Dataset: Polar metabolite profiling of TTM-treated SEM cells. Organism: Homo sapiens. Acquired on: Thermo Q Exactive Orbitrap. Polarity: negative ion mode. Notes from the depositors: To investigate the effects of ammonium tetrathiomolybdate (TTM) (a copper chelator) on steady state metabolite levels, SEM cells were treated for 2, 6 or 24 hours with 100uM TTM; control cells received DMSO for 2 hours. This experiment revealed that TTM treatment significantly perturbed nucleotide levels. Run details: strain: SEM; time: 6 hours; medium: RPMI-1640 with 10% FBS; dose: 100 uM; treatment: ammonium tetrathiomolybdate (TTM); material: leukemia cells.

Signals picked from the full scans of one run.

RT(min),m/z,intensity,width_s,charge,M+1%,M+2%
8.96,368.088,4.0e5,16,-,-,-
8.96,148.033,3.0e5,18,-,-,-
8.96,196.054,2.4e5,15,-,-,-
8.98,466.088,1.6e6,20,-,-,-
8.98,109.029,3.4e5,39,-,-,-
8.98,383.094,2.9e5,8,-,-,-
8.99,128.035,2.9e6,6,-,-,-
8.99,369.084,1.4e6,32,-,-,-
8.99,121.040,4.1e5,21,-,-,-
8.99,171.066,3.6e5,36,-,-,-
9.01,118.051,2.8e6,15,-,-,-
9.01,283.066,9.2e5,23,-,-,-
9.01,169.007,2.6e5,13,-,-,-
9.03,391.079,1.1e6,12,-,-,-
9.03,366.970,6.1e5,90,-,-,-
9.03,312.036,6.0e5,17,-,-,-
9.03,390.084,4.5e5,13,-,-,-
9.03,199.170,4.3e5,143,-,-,-
9.03,135.035,4.1e5,7,-,-,-
9.03,787.118,3.7e5,9,-,-,-
9.03,541.055,3.3e5,13,-,-,-
9.03,496.033,3.2e5,12,-,-,-
9.03,185.081,2.8e5,15,-,-,-
9.03,242.066,2.4e5,8,-,-,-
9.05,313.023,2.2e6,7,-,-,-
9.05,437.074,2.1e6,21,-,-,-
9.05,121.029,1.8e6,118,-,-,-
9.05,173.045,1.5e6,29,-,-,-
9.05,248.045,1.1e6,9,-,-,-
9.05,363.093,1.0e6,25,-,-,-
9.05,300.072,1.0e6,16,-,-,-
9.05,418.067,8.0e5,20,-,-,-
9.05,271.003,7.9e5,13,-,-,-
9.05,436.077,7.0e5,15,-,-,-
9.05,129.055,7.0e5,35,-,-,-
9.05,167.035,6.1e5,48,-,-,-
9.05,111.020,4.9e5,28,-,-,-
9.05,323.042,4.0e5,40,-,-,-
9.05,146.059,3.4e5,8,-,-,-
9.05,509.094,3.4e5,16,-,-,-
9.05,352.068,3.3e5,16,-,-,-
9.05,362.073,2.9e5,12,-,-,-
9.05,595.095,2.7e5,7,-,-,-
9.05,278.040,2.5e5,15,-,-,-
9.05,333.027,2.3e5,13,-,-,-
9.07,419.063,2.7e6,20,1,12,-
9.07,456.086,2.4e6,16,1,15,-
9.07,127.051,2.2e6,13,-,-,-
9.07,375.056,9.9e5,51,-,-,-
9.07,342.061,8.4e5,13,-,-,-
9.07,364.043,3.4e5,10,-,-,-
9.07,125.006,3.1e5,7,-,-,-
9.07,247.093,3.0e5,18,-,-,-
9.07,230.066,2.4e5,10,-,-,-
9.07,440.047,2.2e5,9,-,-,-
9.09,165.019,2.3e6,30,-,-,-
9.09,354.104,4.0e5,25,-,-,-
9.09,384.057,3.2e5,12,-,-,-
9.11,409.078,8.7e5,20,-,-,-
9.11,407.063,6.5e5,48,-,-,-
9.11,465.068,6.0e5,42,-,-,-
9.11,123.008,5.3e5,76,-,-,-
9.11,435.058,5.2e5,24,-,-,-
9.11,438.077,3.8e5,12,-,-,-
9.11,240.014,3.3e5,12,-,-,-
9.11,420.082,2.7e5,16,-,-,-
9.13,325.058,2.0e6,22,1,16,-
9.13,236.019,5.5e5,21,-,-,-
9.13,523.110,5.3e5,25,-,-,-
9.13,346.991,5.3e5,15,-,-,-
9.13,178.035,5.2e5,15,-,-,-
9.13,128.010,3.6e5,23,-,-,-
9.13,130.998,3.1e5,16,-,-,-
9.15,143.107,8.7e5,152,-,-,-
9.15,397.024,6.4e5,21,-,-,-
9.17,297.882,1.2e6,28,-,-,-
9.17,497.094,9.8e5,15,-,-,-
9.17,166.051,6.1e5,14,-,-,-
9.17,349.059,5.2e5,8,-,-,-
9.17,135.025,3.4e5,8,-,-,-
9.17,345.082,2.4e5,13,-,-,-
9.19,266.087,1.8e6,47,-,-,-
9.19,113.035,1.6e6,15,-,-,-
9.19,305.032,8.5e5,35,-,-,-
9.19,495.078,3.9e5,14,-,-,-
9.19,285.061,3.8e5,18,-,-,-
9.19,475.002,3.7e5,16,-,-,-
9.19,249.024,3.2e5,12,-,-,-
9.19,299.880,2.9e5,18,-,-,-
9.19,238.035,2.6e5,8,-,-,-
9.21,261.072,3.1e6,14,1,12,-
9.21,184.025,2.3e6,58,-,-,-
9.21,168.030,1.8e6,29,-,-,-
9.21,152.035,1.2e6,16,-,-,-
9.21,114.019,9.2e5,15,-,-,-
9.21,186.004,8.5e5,17,-,-,-
9.21,136.040,5.6e5,35,-,-,-
9.21,374.090,3.8e5,10,-,-,-
9.21,188.028,3.4e5,12,-,-,-
9.21,224.056,3.2e5,29,-,-,-
